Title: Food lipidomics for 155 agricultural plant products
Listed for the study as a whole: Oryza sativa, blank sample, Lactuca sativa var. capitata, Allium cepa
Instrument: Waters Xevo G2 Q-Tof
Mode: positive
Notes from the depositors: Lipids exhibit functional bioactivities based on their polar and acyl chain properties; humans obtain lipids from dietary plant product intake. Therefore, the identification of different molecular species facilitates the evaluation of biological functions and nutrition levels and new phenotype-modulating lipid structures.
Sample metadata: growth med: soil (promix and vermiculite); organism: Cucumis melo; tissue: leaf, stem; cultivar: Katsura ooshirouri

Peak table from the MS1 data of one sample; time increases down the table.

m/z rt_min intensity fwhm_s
170.1308 5.16 7.8e2 13
792.5764 5.16 3.7e2 7
689.4964 5.16 3.7e2 11
778.5296 5.19 1.3e3 8
671.4705 5.19 8.2e2 7
826.6124 5.19 5.2e2 7
573.4893 5.19 4.7e2 7
800.5888 5.19 4.7e2 10
991.7418 5.21 7.2e2 4
843.5852 5.21 5.4e2 7
895.1212 5.24 1.1e3 6
892.8816 5.24 3.1e2 8
895.2703 5.26 1.4e3 9
615.2432 5.26 8.1e2 8
897.7025 5.26 3.5e2 7
910.5298 5.31 1.1e3 9
1513.0534 5.31 7.6e2 5
952.5121 5.31 5.6e2 10
581.5392 5.31 5.2e2 10
460.3699 5.31 5.0e2 14
552.3423 5.31 4.8e2 17
580.5441 5.34 1.4e3 11
601.5224 5.34 1.2e3 14
954.5934 5.34 9.0e2 15
568.4264 5.34 6.9e2 18
916.5179 5.34 4.7e2 7
792.5578 5.37 7.8e2 9
125.1094 5.37 3.6e2 17
870.6337 5.42 1.4e3 10
782.6367 5.42 7.1e2 9
151.1235 5.42 3.5e2 27
778.5303 5.44 1.1e3 20
188.9619 5.44 5.9e2 24
671.4375 5.44 3.6e2 15
780.5491 5.46 1.5e3 26
757.5454 5.46 1.4e3 15
577.5036 5.46 1.4e3 12
149.9314 5.46 1.0e3 92
714.5041 5.46 8.8e2 10
171.1497 5.46 6.1e2 8
857.6054 5.46 5.5e2 18
443.3683 5.46 5.4e2 10
874.5518 5.49 6.0e2 13
597.4719 5.49 5.3e2 13
392.2845 5.49 4.7e2 23
784.5671 5.51 1.5e3 15
697.6490 5.51 8.5e2 7
994.7576 5.51 7.8e2 9
761.5780 5.51 5.7e2 11
427.3754 5.51 4.2e2 14
190.9572 5.54 9.0e2 40
891.5112 5.54 5.7e2 16
716.5121 5.54 5.2e2 13
643.5142 5.54 4.0e2 12
155.1168 5.54 3.7e2 22
1019.7890 5.54 3.4e2 12
953.5875 5.57 1.5e3 14
952.5721 5.57 1.2e3 16
688.4913 5.57 1.1e3 9
341.3050 5.57 9.9e2 13
712.4863 5.57 8.5e2 22
569.4440 5.57 7.1e2 14
479.4434 5.57 4.9e2 17
679.6018 5.57 4.2e2 9
937.5487 5.57 3.8e2 11
916.5247 5.60 1.0e3 7
894.3385 5.60 5.9e2 9
666.5954 5.60 5.2e2 10
568.4123 5.60 4.4e2 22
760.5831 5.64 1.3e3 25
907.5232 5.64 1.1e3 13
909.5151 5.64 6.6e2 10
867.6687 5.64 6.2e2 11
207.1590 5.64 4.8e2 32
423.2735 5.66 1.3e3 6
568.4347 5.66 1.0e3 9
855.5789 5.66 9.5e2 5
550.4135 5.66 9.2e2 7
810.6822 5.66 7.8e2 10
670.6371 5.66 6.6e2 6
843.7168 5.66 6.2e2 6
908.5025 5.66 5.9e2 8
884.6391 5.66 3.5e2 12
829.6771 5.68 1.3e3 9
527.5023 5.68 1.2e3 11
405.2613 5.68 9.4e2 9
844.6475 5.68 7.7e2 10
952.7374 5.68 7.2e2 9
710.4731 5.68 5.4e2 28
874.5619 5.68 5.3e2 11
139.1209 5.68 4.5e2 20
715.5141 5.68 4.2e2 19
885.5710 5.68 3.6e2 11
829.6568 5.70 1.1e3 17
858.6837 5.70 8.0e2 6
991.6059 5.70 7.3e2 11
896.7255 5.70 6.7e2 12
111.0900 5.70 5.7e2 13
897.6922 5.70 3.4e2 14
427.3799 5.70 3.3e2 10
